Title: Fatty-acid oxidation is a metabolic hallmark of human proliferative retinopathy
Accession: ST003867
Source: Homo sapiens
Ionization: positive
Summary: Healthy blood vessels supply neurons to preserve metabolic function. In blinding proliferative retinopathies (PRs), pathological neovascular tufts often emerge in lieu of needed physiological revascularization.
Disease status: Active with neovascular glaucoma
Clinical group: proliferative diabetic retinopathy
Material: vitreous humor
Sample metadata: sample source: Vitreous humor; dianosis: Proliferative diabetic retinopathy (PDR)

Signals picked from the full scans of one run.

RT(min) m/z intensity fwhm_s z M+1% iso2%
5.75 170.961 3.0e5 3 - - -
5.75 142.959 2.9e5 3 - - -
5.75 277.860 2.9e5 2 - - -
5.75 109.522 2.8e5 2 - - -
5.75 305.899 2.7e5 2 - - -
5.75 110.520 2.5e5 2 - - -
5.75 215.980 2.4e5 3 - - -
5.75 142.991 2.4e5 2 - - -
5.75 162.076 2.3e5 3 - - -
5.75 149.940 2.2e5 3 - - -
5.75 200.972 2.1e5 24 - - -
5.75 98.014 1.9e5 3 - - -
5.75 145.954 1.9e5 2 - - -
5.75 320.883 1.9e5 2 - - -
5.75 295.871 1.9e5 2 - - -
5.75 289.889 1.8e5 2 - - -
5.75 137.000 1.8e5 3 - - -
5.75 270.315 1.8e5 7 - - -
5.75 310.854 1.7e5 2 - - -
5.75 100.510 1.6e5 3 - - -
5.75 285.893 1.6e5 2 - - -
5.75 527.849 1.5e5 3 - - -
5.75 129.959 1.5e5 4 - - -
5.75 176.952 1.5e5 3 - - -
5.75 152.995 1.5e5 3 - - -
5.75 246.862 1.5e5 2 - - -
5.75 300.920 1.5e5 2 - - -
5.75 486.822 1.4e5 3 - - -
5.75 111.968 1.4e5 3 - - -
5.75 331.915 1.2e5 8 - - -
5.75 415.211 1.1e5 15 - - -
5.75 171.959 1.1e5 4 - - -
5.75 259.894 1.1e5 2 - - -
5.75 176.954 1.1e5 3 - - -
5.75 286.892 1.1e5 2 - - -
5.75 72.937 1.1e5 5 - - -
5.75 173.957 1.1e5 4 - - -
5.75 264.873 1.0e5 2 - - -
5.75 504.833 9.9e4 4 - - -
5.75 129.934 9.3e4 3 - - -
